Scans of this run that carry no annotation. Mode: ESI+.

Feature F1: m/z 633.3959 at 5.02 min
  471.347 | 999
  472.353 | 336
  235.180 | 181
  425.333 | 112
  195.114 | 111
  473.359 | 107
  175.147 | 105
  530.644 | 105
  465.169 | 103
  257.112 | 102

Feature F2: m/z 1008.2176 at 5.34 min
  622.027 | 999
  147.042 | 132
  623.038 | 109
  386.199 | 80
  385.203 | 63
  331.144 | 52
  285.028 | 45
  269.171 | 42
  473.518 | 40
  388.193 | 37

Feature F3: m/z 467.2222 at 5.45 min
  467.225 | 999
  411.213 | 125
  293.025 | 123
  132.091 | 118
  387.132 | 105
  363.183 | 100
  455.188 | 93
  364.721 | 89
  304.298 | 85
  107.084 | 81

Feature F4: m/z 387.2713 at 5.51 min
  387.268 | 999
  343.201 | 169
  116.090 | 147
  147.122 | 131
  241.849 | 123
  277.211 | 123
  385.322 | 107
  143.086 | 104
  378.910 | 101
  244.923 | 100

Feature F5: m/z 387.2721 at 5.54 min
  387.271 | 999
  151.073 | 163
  266.171 | 117
  158.079 | 105
  147.115 | 93
  178.124 | 93
  329.117 | 87
  239.103 | 81
  368.225 | 78
  329.698 | 77

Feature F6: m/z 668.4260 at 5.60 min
  622.026 | 999
  337.106 | 632
  623.042 | 139
  420.244 | 127
  264.195 | 127
  159.113 | 121
  540.014 | 88
  333.221 | 80
  256.125 | 69
  402.240 | 63

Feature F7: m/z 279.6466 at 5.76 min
  124.999 | 999
  184.072 | 859
  181.024 | 559
  227.093 | 289
  147.041 | 241
  148.044 | 234
  163.149 | 224
  140.116 | 221
  135.114 | 207
  268.885 | 207

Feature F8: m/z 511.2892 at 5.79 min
  511.295 | 999
  295.183 | 69
  425.819 | 65
  162.128 | 55
  451.023 | 51
  482.261 | 49
  321.180 | 48
  204.973 | 47
  437.187 | 46
  405.276 | 45

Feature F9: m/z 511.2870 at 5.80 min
  511.289 | 999
  184.073 | 487
  140.066 | 215
  319.103 | 152
  165.057 | 145
  351.142 | 140
  218.999 | 138
  259.171 | 137
  194.867 | 133
  343.176 | 133

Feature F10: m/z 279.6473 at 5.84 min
  184.073 | 999
  210.971 | 171
  104.104 | 170
  163.013 | 166
  240.101 | 138
  125.000 | 132
  112.013 | 129
  162.951 | 125
  95.087 | 121
  185.073 | 111

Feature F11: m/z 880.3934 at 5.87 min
  880.401 | 999
  820.385 | 198
  542.316 | 135
  318.212 | 120
  150.065 | 105
  580.287 | 97
  395.160 | 95
  761.374 | 90
  203.109 | 83
  143.069 | 82

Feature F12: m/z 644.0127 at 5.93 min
  238.179 | 999
  394.232 | 734
  307.207 | 385
  483.320 | 336
  159.114 | 314
  297.219 | 306
  644.008 | 265
  325.212 | 206
  326.210 | 203
  240.099 | 190

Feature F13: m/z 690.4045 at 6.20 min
  690.406 | 999
  577.326 | 200
  578.332 | 116
  478.251 | 69
  184.072 | 63
  672.404 | 45
  647.380 | 39
  646.379 | 34
  460.243 | 33
  391.228 | 31

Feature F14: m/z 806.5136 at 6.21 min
  806.515 | 999
  167.104 | 37
  513.306 | 36
  462.237 | 35
  264.945 | 35
  305.057 | 35
  695.015 | 31
  279.198 | 31
  344.052 | 31
  335.216 | 30

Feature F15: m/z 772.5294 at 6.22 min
  772.531 | 999
  301.063 | 45
  185.038 | 34
  539.978 | 33
  485.352 | 32
  184.071 | 30
  344.153 | 29
  204.964 | 29
  425.225 | 28
  519.762 | 28

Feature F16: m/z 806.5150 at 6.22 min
  806.517 | 999
  207.099 | 115
  335.227 | 78
  622.026 | 78
  373.175 | 75
  418.125 | 75
  390.159 | 69
  321.192 | 68
  566.655 | 66
  338.163 | 58

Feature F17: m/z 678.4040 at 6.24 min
  678.403 | 999
  579.343 | 160
  580.333 | 91
  186.102 | 76
  480.264 | 62
  481.275 | 56
  184.071 | 50
  365.128 | 45
  561.319 | 45
  333.206 | 43

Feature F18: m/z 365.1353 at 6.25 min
  365.133 | 999
  344.816 | 146
  177.162 | 144
  243.210 | 141
  207.135 | 135
  250.043 | 131
  237.004 | 129
  245.216 | 125
  265.224 | 125
  234.132 | 120

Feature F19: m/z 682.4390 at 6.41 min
  264.195 | 999
  402.238 | 756
  333.217 | 702
  323.236 | 490
  438.262 | 478
  254.211 | 425
  351.228 | 415
  282.209 | 404
  420.249 | 378
  265.196 | 318

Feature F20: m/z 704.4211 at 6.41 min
  704.424 | 999
  591.334 | 197
  184.076 | 64
  660.397 | 57
  441.249 | 54
  524.290 | 41
  478.259 | 40
  511.277 | 39
  284.208 | 39
  254.988 | 38

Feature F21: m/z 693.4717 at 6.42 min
  693.476 | 999
  96.098 | 75
  184.066 | 61
  125.060 | 59
  145.102 | 53
  690.681 | 53
  499.279 | 51
  530.120 | 50
  126.052 | 49
  235.125 | 49

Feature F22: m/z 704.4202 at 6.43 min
  704.420 | 999
  605.352 | 132
  184.075 | 110
  591.330 | 91
  606.354 | 80
  341.157 | 55
  686.416 | 51
  161.137 | 50
  434.255 | 50
  561.497 | 45

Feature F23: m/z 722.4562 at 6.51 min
  184.072 | 999
  124.063 | 200
  185.081 | 200
  551.490 | 182
  142.954 | 176
  410.193 | 171
  155.104 | 168
  167.086 | 163
  337.115 | 149
  200.182 | 145

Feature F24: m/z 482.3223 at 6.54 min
  341.301 | 999
  479.272 | 310
  313.153 | 204
  480.252 | 172
  298.249 | 169
  349.200 | 169
  341.368 | 164
  146.107 | 159
  177.121 | 156
  233.096 | 156

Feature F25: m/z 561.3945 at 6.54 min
  561.396 | 999
  349.073 | 189
  223.143 | 171
  193.134 | 156
  518.318 | 148
  191.157 | 135
  344.304 | 135
  144.067 | 134
  250.169 | 129
  401.000 | 121

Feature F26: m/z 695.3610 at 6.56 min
  695.358 | 999
  692.418 | 31
  205.094 | 28
  693.406 | 27
  693.472 | 26
  428.279 | 25
  109.066 | 24
  207.102 | 24
  419.350 | 24
  173.145 | 23

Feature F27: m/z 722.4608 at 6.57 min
  184.074 | 999
  583.463 | 143
  283.042 | 129
  347.216 | 109
  257.095 | 105
  356.979 | 104
  224.097 | 92
  352.182 | 92
  343.230 | 89
  495.245 | 88

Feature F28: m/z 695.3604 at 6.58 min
  695.362 | 999
  184.075 | 45
  692.422 | 35
  180.141 | 33
  693.436 | 33
  481.311 | 30
  391.303 | 29
  249.130 | 29
  267.182 | 28
  467.282 | 28

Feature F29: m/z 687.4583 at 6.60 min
  355.224 | 999
  373.235 | 863
  356.230 | 249
  684.441 | 165
  302.231 | 130
  373.197 | 124
  374.233 | 102
  173.078 | 98
  111.077 | 96
  174.129 | 91

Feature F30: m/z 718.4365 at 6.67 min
  718.436 | 999
  605.351 | 183
  606.359 | 79
  184.074 | 74
  639.378 | 56
  393.197 | 48
  448.175 | 47
  657.380 | 42
  658.382 | 41
  416.205 | 37

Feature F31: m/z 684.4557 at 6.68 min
  266.209 | 999
  184.076 | 699
  422.264 | 683
  325.250 | 529
  245.184 | 525
  440.282 | 506
  270.144 | 477
  335.233 | 474
  404.247 | 437
  284.220 | 410

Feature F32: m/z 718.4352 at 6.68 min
  718.433 | 999
  605.349 | 194
  657.387 | 152
  506.280 | 144
  393.194 | 80
  639.380 | 77
  184.074 | 72
  448.173 | 49
  659.388 | 48
  606.389 | 46

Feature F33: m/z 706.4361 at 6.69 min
  706.440 | 999
  184.076 | 176
  185.074 | 130
  593.368 | 124
  594.349 | 110
  480.276 | 70
  594.396 | 56
  229.145 | 54
  688.421 | 54
  654.652 | 48

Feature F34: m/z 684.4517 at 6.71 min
  184.074 | 999
  440.275 | 289
  266.215 | 239
  284.224 | 227
  270.145 | 200
  335.235 | 165
  353.242 | 164
  245.191 | 155
  422.262 | 154
  325.251 | 146

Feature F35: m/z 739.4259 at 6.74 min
  739.417 | 999
  599.510 | 228
  164.112 | 167
  206.184 | 163
  600.518 | 163
  737.506 | 153
  138.033 | 144
  533.302 | 138
  509.348 | 133
  309.204 | 129

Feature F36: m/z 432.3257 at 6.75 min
  432.328 | 999
  147.115 | 110
  159.116 | 107
  191.182 | 91
  296.223 | 89
  137.059 | 72
  314.257 | 69
  369.315 | 68
  286.225 | 66
  200.147 | 59

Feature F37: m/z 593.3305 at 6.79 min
  593.338 | 999
  149.030 | 81
  365.257 | 63
  319.204 | 56
  523.299 | 55
  332.266 | 53
  527.242 | 51
  481.233 | 50
  530.045 | 46
  277.144 | 43

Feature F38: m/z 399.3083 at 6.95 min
  399.308 | 999
  133.972 | 176
  329.974 | 112
  395.268 | 101
  330.950 | 96
  310.892 | 78
  293.159 | 71
  313.277 | 66
  116.071 | 64
  248.933 | 64

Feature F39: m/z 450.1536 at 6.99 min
  135.081 | 999
  133.098 | 299
  136.085 | 179
  260.020 | 155
  316.087 | 132
  95.052 | 126
  394.113 | 126
  219.181 | 106
  202.092 | 100
  199.110 | 95

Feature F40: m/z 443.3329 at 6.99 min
  443.333 | 999
  147.119 | 156
  184.135 | 132
  321.252 | 116
  119.082 | 97
  179.071 | 94
  134.105 | 93
  295.207 | 86
  361.162 | 84
  213.172 | 81

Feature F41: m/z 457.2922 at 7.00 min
  457.290 | 999
  107.086 | 134
  159.116 | 130
  237.139 | 86
  148.111 | 76
  190.143 | 75
  225.161 | 67
  161.134 | 66
  274.163 | 66
  179.105 | 65

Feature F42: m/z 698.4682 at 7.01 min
  294.246 | 999
  231.170 | 922
  256.128 | 875
  450.296 | 871
  363.263 | 739
  266.249 | 570
  468.302 | 498
  159.113 | 488
  451.296 | 373
  295.249 | 331

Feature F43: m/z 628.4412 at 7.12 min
  325.213 | 999
  381.356 | 199
  326.213 | 183
  327.225 | 133
  343.229 | 130
  201.165 | 125
  219.139 | 113
  152.073 | 102
  187.045 | 99
  260.164 | 91

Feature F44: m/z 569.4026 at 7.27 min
  569.408 | 999
  236.171 | 135
  567.358 | 123
  163.147 | 122
  513.326 | 114
  139.064 | 113
  214.008 | 102
  133.108 | 94
  205.144 | 90
  184.098 | 87

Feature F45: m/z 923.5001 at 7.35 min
  923.504 | 999
  495.300 | 262
  644.021 | 133
  304.265 | 117
  666.648 | 116
  411.358 | 104
  435.276 | 100
  599.620 | 100
  649.394 | 98
  587.265 | 96

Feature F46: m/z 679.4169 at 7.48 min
  679.418 | 999
  184.073 | 107
  189.135 | 28
  677.403 | 28
  377.164 | 27
  323.165 | 27
  125.096 | 25
  514.412 | 24
  163.111 | 24
  597.324 | 22

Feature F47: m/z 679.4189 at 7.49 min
  679.419 | 999
  184.073 | 101
  109.065 | 52
  537.407 | 40
  267.125 | 38
  280.250 | 35
  369.305 | 34
  423.337 | 34
  568.829 | 31
  116.071 | 30

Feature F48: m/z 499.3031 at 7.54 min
  499.303 | 999
  181.123 | 310
  165.088 | 271
  285.131 | 177
  176.148 | 168
  215.179 | 157
  167.104 | 151
  190.167 | 149
  184.078 | 148
  457.318 | 142

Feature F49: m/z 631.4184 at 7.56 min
  631.415 | 999
  383.104 | 68
  180.066 | 36
  185.038 | 30
  120.089 | 29
  629.394 | 29
  291.193 | 27
  152.152 | 27
  158.977 | 27
  629.239 | 26

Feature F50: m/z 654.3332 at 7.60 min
  581.255 | 999
  582.242 | 684
  652.298 | 424
  393.088 | 412
  637.301 | 385
  651.268 | 247
  219.176 | 235
  639.309 | 230
  525.172 | 226
  594.286 | 226

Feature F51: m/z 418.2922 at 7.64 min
  418.293 | 999
  143.075 | 169
  304.153 | 114
  306.165 | 114
  371.266 | 106
  123.115 | 104
  400.318 | 104
  172.065 | 101
  169.061 | 92
  184.073 | 91

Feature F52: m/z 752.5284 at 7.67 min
  752.528 | 999
  595.494 | 172
  588.546 | 113
  261.039 | 111
  300.215 | 102
  435.321 | 101
  364.314 | 99
  314.102 | 96
  648.472 | 93
  280.186 | 86

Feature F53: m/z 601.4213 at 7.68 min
  389.249 | 999
  598.429 | 624
  447.296 | 527
  117.090 | 450
  543.379 | 441
  255.158 | 425
  331.215 | 416
  448.290 | 391
  491.283 | 391
  544.402 | 380

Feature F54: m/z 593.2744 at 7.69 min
  593.274 | 999
  590.363 | 349
  533.245 | 276
  534.277 | 166
  530.348 | 149
  591.375 | 147
  255.205 | 101
  280.155 | 95
  447.203 | 87
  505.227 | 79

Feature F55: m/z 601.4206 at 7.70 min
  117.088 | 999
  599.433 | 504
  598.446 | 436
  313.188 | 433
  331.209 | 427
  239.098 | 404
  447.284 | 401
  505.336 | 360
  563.386 | 348
  123.076 | 339

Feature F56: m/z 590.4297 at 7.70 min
  587.474 | 999
  531.360 | 964
  587.424 | 924
  124.040 | 743
  411.364 | 743
  588.358 | 726
  278.152 | 697
  175.130 | 686
  245.126 | 627
  281.151 | 627

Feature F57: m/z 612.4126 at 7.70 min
  612.409 | 999
  235.130 | 62
  609.262 | 62
  189.118 | 59
  239.188 | 50
  489.164 | 50
  193.122 | 49
  215.140 | 49
  131.076 | 48
  299.070 | 48

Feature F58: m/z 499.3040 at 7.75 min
  499.302 | 999
  335.215 | 180
  483.341 | 126
  246.150 | 113
  254.144 | 103
  423.315 | 103
  104.867 | 85
  393.706 | 82
  216.085 | 76
  484.325 | 73

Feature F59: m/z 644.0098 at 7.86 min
  641.935 | 999
  641.429 | 566
  642.441 | 278
  644.003 | 120
  121.010 | 111
  149.137 | 110
  382.274 | 106
  241.100 | 99
  184.079 | 94
  404.198 | 92

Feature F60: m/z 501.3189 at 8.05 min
  501.318 | 999
  149.130 | 53
  164.153 | 41
  257.106 | 33
  177.054 | 32
  98.062 | 32
  191.111 | 32
  471.329 | 31
  353.202 | 30
  455.347 | 27

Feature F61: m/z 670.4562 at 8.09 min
  670.455 | 999
  175.135 | 135
  369.313 | 135
  575.483 | 105
  117.092 | 100
  667.553 | 90
  343.171 | 83
  271.169 | 78
  285.177 | 77
  310.122 | 77

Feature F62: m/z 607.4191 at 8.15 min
  177.055 | 999
  145.029 | 174
  605.274 | 161
  178.059 | 98
  149.060 | 36
  146.031 | 33

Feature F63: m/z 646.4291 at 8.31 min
  646.432 | 999
  587.403 | 184
  586.412 | 182
  280.154 | 171
  474.286 | 170
  534.301 | 162
  234.151 | 140
  262.142 | 91
  207.137 | 62
  475.282 | 58

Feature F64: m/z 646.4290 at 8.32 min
  646.433 | 999
  280.154 | 275
  644.425 | 202
  474.287 | 194
  534.296 | 188
  586.395 | 187
  234.148 | 160
  262.142 | 153
  584.406 | 80
  235.145 | 71

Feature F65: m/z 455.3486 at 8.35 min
  153.055 | 999
  161.131 | 221
  97.066 | 201
  171.110 | 168
  123.081 | 164
  131.082 | 158
  375.316 | 153
  125.057 | 148
  264.196 | 146
  324.283 | 146

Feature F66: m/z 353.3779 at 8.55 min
  270.278 | 999
  199.966 | 211
  271.283 | 180
  272.165 | 129
  165.977 | 58
  312.322 | 43
  116.104 | 42
  204.100 | 42
  200.963 | 35
  177.144 | 33

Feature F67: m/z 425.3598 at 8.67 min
  425.359 | 999
  149.134 | 47
  159.117 | 43
  163.148 | 42
  133.099 | 41
  411.359 | 39
  171.156 | 36
  121.103 | 35
  123.119 | 34
  275.276 | 29

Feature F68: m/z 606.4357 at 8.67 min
  322.169 | 999
  276.157 | 611
  323.170 | 430
  606.437 | 403
  434.288 | 361
  304.156 | 317
  388.284 | 154
  189.125 | 123
  234.144 | 118
  546.418 | 101

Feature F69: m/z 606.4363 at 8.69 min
  322.165 | 999
  276.158 | 428
  304.158 | 365
  434.290 | 300
  323.167 | 196
  192.065 | 143
  278.170 | 125
  235.135 | 121
  258.151 | 110
  305.158 | 103

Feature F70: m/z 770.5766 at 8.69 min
  184.074 | 999
  290.248 | 451
  278.248 | 317
  590.522 | 201
  308.257 | 189
  591.516 | 176
  185.074 | 141
  300.289 | 136
  291.233 | 122
  376.320 | 107

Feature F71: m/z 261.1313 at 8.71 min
  261.132 | 999
  137.100 | 170
  155.103 | 151
  134.057 | 140
  167.061 | 136
  186.074 | 119
  185.107 | 111
  233.897 | 79
  230.133 | 40

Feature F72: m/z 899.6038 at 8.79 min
  219.173 | 999
  899.600 | 720
  220.178 | 115
  565.248 | 66
  625.265 | 65
  681.424 | 65
  538.253 | 53
  885.561 | 46
  219.211 | 39
  378.143 | 38

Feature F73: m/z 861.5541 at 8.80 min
  415.175 | 999
  471.240 | 746
  527.301 | 734
  861.566 | 333
  563.221 | 279
  472.236 | 237
  581.235 | 206
  583.366 | 179
  283.020 | 173
  378.197 | 164

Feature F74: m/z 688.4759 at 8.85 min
  688.475 | 999
  628.460 | 199
  629.457 | 172
  308.160 | 134
  686.447 | 125
  516.339 | 122
  244.127 | 102
  276.233 | 76
  262.143 | 59
  306.132 | 57

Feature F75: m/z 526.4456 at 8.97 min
  143.070 | 999
  138.084 | 993
  140.073 | 773
  97.064 | 630
  142.019 | 600
  285.080 | 565
  378.370 | 517
  447.378 | 517
  144.058 | 494
  165.169 | 470

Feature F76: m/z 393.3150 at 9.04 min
  268.183 | 999
  393.313 | 452
  269.183 | 398
  241.153 | 147
  109.102 | 128
  253.159 | 120
  227.143 | 104
  134.091 | 90
  254.156 | 90
  199.105 | 85

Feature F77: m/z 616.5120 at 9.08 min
  598.504 | 999
  540.007 | 695
  171.160 | 583
  168.101 | 527
  109.069 | 515
  172.098 | 507
  337.288 | 472
  340.297 | 459
  204.124 | 452
  596.501 | 452

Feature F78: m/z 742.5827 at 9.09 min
  299.062 | 999
  276.269 | 994
  359.026 | 768
  281.054 | 634
  195.003 | 400
  300.062 | 381
  282.047 | 368
  167.054 | 351
  415.037 | 313
  544.510 | 302

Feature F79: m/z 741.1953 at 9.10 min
  299.060 | 999
  300.062 | 682
  167.056 | 563
  149.047 | 548
  239.098 | 537
  281.051 | 489
  276.272 | 462
  359.029 | 455
  341.013 | 431
  355.075 | 321

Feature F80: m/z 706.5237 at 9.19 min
  706.524 | 999
  594.397 | 541
  563.500 | 191
  358.309 | 174
  370.184 | 171
  109.100 | 163
  294.278 | 160
  324.139 | 158
  502.412 | 147
  329.167 | 145

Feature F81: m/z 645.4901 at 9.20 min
  177.090 | 999
  193.122 | 266
  265.178 | 237
  337.236 | 233
  309.203 | 188
  178.094 | 164
  194.121 | 138
  469.358 | 112
  161.136 | 98
  286.138 | 82

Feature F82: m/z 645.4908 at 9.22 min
  177.087 | 999
  193.116 | 408
  337.235 | 364
  265.177 | 241
  378.230 | 234
  309.201 | 200
  286.145 | 160
  178.088 | 142
  226.121 | 141
  338.237 | 138

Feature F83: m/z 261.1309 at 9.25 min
  261.130 | 999
  105.065 | 169
  130.085 | 143
  259.184 | 133
  140.048 | 121
  169.094 | 105
  133.088 | 100
  163.033 | 73
  201.140 | 54

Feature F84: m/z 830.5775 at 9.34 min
  830.575 | 999
  650.574 | 252
  828.552 | 196
  651.571 | 171
  668.592 | 169
  334.164 | 148
  306.168 | 134
  184.075 | 119
  652.601 | 111
  330.271 | 101

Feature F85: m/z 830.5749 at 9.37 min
  830.578 | 999
  650.580 | 183
  770.558 | 166
  334.162 | 163
  288.156 | 150
  771.566 | 139
  828.559 | 126
  658.443 | 100
  316.155 | 92
  352.164 | 66

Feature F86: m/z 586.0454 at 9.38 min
  558.016 | 999
  586.042 | 476
  393.969 | 346
  559.017 | 250
  137.099 | 140
  178.092 | 133
  177.087 | 132
  248.993 | 129
  332.963 | 122
  173.078 | 118

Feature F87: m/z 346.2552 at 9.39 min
  346.256 | 999
  284.287 | 89
  300.183 | 82
  172.112 | 75
  191.102 | 62
  149.026 | 59

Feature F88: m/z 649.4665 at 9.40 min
  649.463 | 999
  647.447 | 742
  537.336 | 410
  213.073 | 344
  535.322 | 199
  589.454 | 119
  536.325 | 104
  365.204 | 98
  305.145 | 95
  231.085 | 89

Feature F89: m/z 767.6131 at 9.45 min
  308.149 | 999
  706.648 | 324
  290.137 | 272
  288.127 | 183
  309.173 | 165
  217.161 | 162
  767.604 | 161
  392.343 | 147
  280.144 | 143
  765.499 | 142

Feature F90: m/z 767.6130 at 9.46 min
  308.148 | 999
  706.629 | 297
  251.090 | 248
  184.068 | 234
  707.623 | 214
  290.139 | 187
  765.556 | 170
  708.644 | 168
  262.147 | 152
  309.147 | 142

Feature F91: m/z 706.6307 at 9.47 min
  706.629 | 999
  594.400 | 148
  564.509 | 139
  184.070 | 124
  418.256 | 107
  482.266 | 104
  188.124 | 100
  550.092 | 97
  218.125 | 93
  109.101 | 91

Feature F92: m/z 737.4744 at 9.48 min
  737.476 | 999
  599.506 | 148
  308.149 | 99
  575.434 | 54
  368.387 | 38
  735.445 | 29
  309.154 | 28
  600.505 | 27
  224.094 | 26
  345.098 | 25

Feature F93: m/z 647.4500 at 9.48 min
  647.445 | 999
  587.432 | 356
  225.110 | 335
  193.052 | 184
  475.318 | 174
  119.087 | 166
  199.192 | 160
  177.083 | 157
  269.223 | 154
  535.307 | 154

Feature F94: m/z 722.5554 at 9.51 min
  308.146 | 999
  290.134 | 378
  262.144 | 336
  551.496 | 295
  280.158 | 172
  552.504 | 154
  244.133 | 138
  309.161 | 136
  563.495 | 125
  720.565 | 113

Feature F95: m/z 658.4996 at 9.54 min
  658.499 | 999
  656.484 | 309
  546.374 | 289
  544.354 | 135
  434.248 | 109
  545.356 | 80
  432.231 | 77
  322.131 | 44
  435.245 | 37
  153.097 | 31

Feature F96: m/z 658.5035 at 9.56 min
  658.499 | 999
  546.375 | 261
  434.251 | 84
  547.380 | 84
  544.358 | 37
  548.372 | 32
  656.482 | 30
  265.127 | 28
  656.525 | 26
  322.133 | 25

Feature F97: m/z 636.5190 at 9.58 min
  264.122 | 999
  633.508 | 361
  192.138 | 308
  218.116 | 297
  634.514 | 277
  236.133 | 256
  265.123 | 242
  150.090 | 232
  163.114 | 171
  219.118 | 151

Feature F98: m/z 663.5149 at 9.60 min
  663.511 | 999
  351.250 | 291
  173.076 | 281
  661.504 | 207
  661.468 | 181
  280.257 | 179
  193.120 | 114
  603.480 | 111
  264.269 | 102
  320.190 | 102

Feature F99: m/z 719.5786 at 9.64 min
  719.578 | 999
  551.510 | 83
  717.457 | 82
  576.478 | 61
  580.388 | 58
  661.403 | 52
  659.537 | 50
  662.636 | 50
  137.097 | 49
  593.385 | 47

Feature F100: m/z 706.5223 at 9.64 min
  177.089 | 999
  706.523 | 968
  594.398 | 552
  337.238 | 416
  336.216 | 391
  436.269 | 289
  184.072 | 252
  550.412 | 247
  266.174 | 235
  606.467 | 224

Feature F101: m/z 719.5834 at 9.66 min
  719.587 | 999
  717.517 | 226
  454.219 | 145
  259.212 | 141
  176.082 | 127
  220.209 | 117
  717.458 | 110
  286.181 | 109
  463.256 | 109
  194.997 | 108

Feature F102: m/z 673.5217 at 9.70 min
  177.087 | 999
  337.237 | 729
  193.119 | 634
  265.176 | 332
  178.091 | 172
  497.375 | 146
  575.501 | 141
  194.124 | 129
  95.083 | 104
  338.237 | 96

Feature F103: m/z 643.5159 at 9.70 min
  177.087 | 999
  193.119 | 594
  337.235 | 393
  497.373 | 277
  178.093 | 146
  338.237 | 101
  265.179 | 76
  249.145 | 76
  498.375 | 55
  353.268 | 52

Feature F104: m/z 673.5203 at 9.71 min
  177.088 | 999
  337.237 | 790
  265.176 | 406
  575.489 | 289
  193.117 | 176
  576.509 | 160
  338.235 | 157
  425.325 | 125
  498.380 | 125
  497.402 | 116

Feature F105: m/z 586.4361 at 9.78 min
  474.312 | 999
  475.315 | 458
  418.252 | 366
  530.375 | 302
  558.017 | 176
  362.187 | 151
  531.378 | 133
  586.434 | 64
  419.251 | 64
  455.995 | 59

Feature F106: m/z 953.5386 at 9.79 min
  563.228 | 999
  675.351 | 725
  619.291 | 572
  731.416 | 450
  564.237 | 422
  732.449 | 383
  620.287 | 382
  676.349 | 280
  565.240 | 229
  415.181 | 219

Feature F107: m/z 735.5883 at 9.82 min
  391.251 | 999
  735.587 | 367
  163.112 | 336
  279.133 | 334
  392.255 | 318
  521.412 | 222
  599.496 | 205
  540.409 | 199
  732.413 | 197
  305.131 | 187

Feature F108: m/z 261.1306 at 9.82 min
  261.127 | 999
  184.103 | 174
  110.056 | 104
  179.138 | 104
  180.150 | 100
  202.870 | 86
  203.870 | 86
  152.984 | 80
  228.900 | 52
  210.878 | 32

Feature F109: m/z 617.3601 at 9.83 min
  219.174 | 999
  351.123 | 620
  220.176 | 533
  336.104 | 198
  433.155 | 181
  293.088 | 176
  340.024 | 154
  477.256 | 145
  117.073 | 141
  163.111 | 138

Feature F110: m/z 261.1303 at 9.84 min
  261.133 | 999
  109.101 | 114
  115.968 | 93
  161.098 | 85
  189.090 | 81
  210.885 | 76
  153.068 | 69
  164.099 | 68
  147.112 | 60
  203.081 | 57

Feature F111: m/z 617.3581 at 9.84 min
  219.174 | 999
  351.126 | 679
  333.121 | 376
  203.148 | 224
  336.123 | 206
  614.592 | 204
  574.423 | 202
  615.581 | 199
  475.989 | 191
  220.181 | 177

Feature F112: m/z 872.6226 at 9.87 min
  872.620 | 999
  812.593 | 126
  593.279 | 76
  362.164 | 75
  169.088 | 54
  593.079 | 50
  870.611 | 49
  700.472 | 47
  364.178 | 45
  773.604 | 45

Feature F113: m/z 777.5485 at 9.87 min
  777.553 | 999
  775.536 | 507
  267.088 | 498
  184.074 | 446
  249.074 | 399
  719.538 | 226
  221.080 | 214
  265.071 | 212
  243.105 | 210
  675.445 | 192

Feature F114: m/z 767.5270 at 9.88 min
  767.523 | 999
  511.286 | 284
  512.291 | 121
  591.489 | 88
  198.975 | 39
  718.975 | 33
  361.239 | 31
  678.491 | 30
  369.263 | 29
  433.321 | 28

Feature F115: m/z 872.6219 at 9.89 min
  872.622 | 999
  870.600 | 127
  362.167 | 92
  593.277 | 92
  533.255 | 88
  812.599 | 87
  760.490 | 78
  701.474 | 70
  813.618 | 63
  592.268 | 56

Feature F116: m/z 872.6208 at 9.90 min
  872.616 | 999
  593.282 | 203
  870.607 | 194
  592.268 | 122
  594.273 | 85
  362.161 | 80
  813.599 | 73
  812.585 | 71
  616.466 | 70
  534.262 | 68

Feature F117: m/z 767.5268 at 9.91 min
  767.528 | 999
  511.290 | 246
  591.492 | 170
  512.294 | 107
  109.138 | 74
  181.045 | 73
  483.288 | 64
  350.185 | 61
  184.074 | 54
  423.273 | 54

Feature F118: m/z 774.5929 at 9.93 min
  511.361 | 999
  219.170 | 670
  774.592 | 604
  512.362 | 423
  555.420 | 207
  220.180 | 139
  293.189 | 137
  556.443 | 131
  285.097 | 125
  497.337 | 118

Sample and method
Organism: Trachymyrmex septentrionalis fungus garden (with Leucoagaricus fungus)
MS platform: maXis
Study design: Fungus gardens of the ant Trachymyrmex septentrionalis were collected from colonies at several sites and extracted with dichloromethane-methanol. The study is a survey of fungus garden chemistry by LC-MS/MS, with solvent blanks and standard mixes as controls.
Health: healthy
Extract: dichloromethane-methanol 2:1
Setting: North Carolina (colony collection site)
Material: fungus garden
Method: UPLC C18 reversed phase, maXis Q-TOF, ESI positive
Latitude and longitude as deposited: 34.58 N, 78.45 W
Dataset: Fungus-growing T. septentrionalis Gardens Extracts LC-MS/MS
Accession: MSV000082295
